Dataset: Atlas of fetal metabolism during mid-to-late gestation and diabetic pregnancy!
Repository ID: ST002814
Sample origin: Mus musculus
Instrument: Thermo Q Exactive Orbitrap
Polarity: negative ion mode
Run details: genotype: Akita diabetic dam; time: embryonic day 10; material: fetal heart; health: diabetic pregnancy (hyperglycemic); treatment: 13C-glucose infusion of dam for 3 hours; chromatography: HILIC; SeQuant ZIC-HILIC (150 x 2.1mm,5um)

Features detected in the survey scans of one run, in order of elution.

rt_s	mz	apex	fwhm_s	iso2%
646	288.9858	4.7e4	13	-
646	180.0034	3.6e4	21	-
646	434.8507	3.5e4	34	-
646	442.0147	3.1e4	17	-
646	260.8817	2.7e4	13	-
646	330.8591	2.2e4	23	-
646	358.8574	2.1e4	17	-
649	198.9983	4.0e5	288	-
649	130.0210	2.9e5	17	-
649	111.0071	2.5e5	17	-
649	85.0279	1.7e5	20	-
649	176.0177	1.6e5	17	-
649	136.0135	1.4e5	20	-
649	155.0081	1.3e5	24	-
649	177.0213	5.4e4	17	-
649	112.0104	5.3e4	17	-
649	86.0312	3.7e4	17	-
649	132.0278	3.7e4	20	-
649	270.9242	3.4e4	17	-
649	181.0129	3.2e4	20	-
649	604.0672	2.6e4	17	-
649	330.8687	2.5e4	48	-
649	458.0852	1.9e4	21	-
652	189.0389	2.0e5	17	-
652	187.0232	1.9e5	17	-
652	219.0496	8.4e4	24	-
652	232.8919	4.1e4	68	-
652	262.0556	3.6e4	17	-
652	125.0228	3.3e4	21	-
652	237.0391	2.9e4	21	-
652	267.0534	2.5e4	14	-
652	238.0344	1.7e4	38	-
652	182.9427	1.6e4	31	-
652	352.8501	1.6e4	72	-
652	390.8985	1.4e4	38	-
652	374.8317	1.3e4	17	-
656	176.9344	2.7e5	55	-
656	308.0560	2.2e5	113	-
656	118.9499	2.0e5	93	-
656	174.9453	1.9e5	72	-
656	292.9222	1.9e5	41	-
656	254.9120	1.6e5	41	-
656	154.9638	1.1e5	21	-
656	412.8803	1.0e5	38	-
656	238.9090	1.0e5	76	-
656	237.0239	9.6e4	17	-
656	260.8911	8.0e4	76	-
656	220.8983	6.4e4	79	-
656	152.9253	6.3e4	89	-
656	406.0326	5.3e4	58	-
656	223.0232	5.1e4	14	-
656	358.8676	4.2e4	51	-
656	297.0449	4.1e4	21	-
656	254.8741	3.6e4	82	-
656	334.8778	3.5e4	34	-
656	532.8396	3.0e4	38	-
656	504.0091	2.8e4	41	-
656	134.9238	2.4e4	89	-
656	510.8573	2.1e4	31	-
656	236.9012	2.0e4	48	-
656	214.0341	2.0e4	24	-
656	335.0998	1.9e4	58	-
656	236.8726	1.8e4	21	-
656	294.8665	1.8e4	73	-
656	380.8491	1.6e4	73	-
656	272.9225	1.5e4	41	-
656	196.9494	1.5e4	38	-
656	276.8649	1.5e4	73	-
656	314.8788	1.4e4	28	-
656	232.0448	1.4e4	41	-
656	128.0701	1.4e4	38	-
656	274.0199	1.2e4	21	-
659	216.9269	4.1e5	72	-
659	314.9039	2.4e5	48	-
659	157.0126	1.4e5	17	-
659	336.8857	1.4e5	48	-
659	139.9972	8.2e4	21	-
659	195.9906	7.6e4	34	-
659	190.9972	6.5e4	17	-
659	180.9505	5.3e4	93	-
659	150.9690	4.3e4	17	-
659	456.8447	3.8e4	38	-
659	525.9913	3.3e4	38	-
659	232.9010	3.0e4	65	-
659	196.9276	2.9e4	79	-
659	276.8938	2.7e4	69	-
659	182.8993	2.2e4	34	-
659	184.9319	2.1e4	99	-
659	547.9734	2.1e4	41	-
659	244.0449	2.1e4	21	-
659	179.0084	2.1e4	27	-
659	396.8522	1.8e4	34	-
659	184.9680	1.7e4	72	-
659	250.0094	1.5e4	31	-
659	96.9935	1.5e4	31	-
659	185.0266	1.4e4	34	-
663	207.0132	9.3e4	21	-
663	198.9163	8.7e4	75	-
663	147.0282	6.7e4	44	-
663	428.0144	5.6e4	69	-
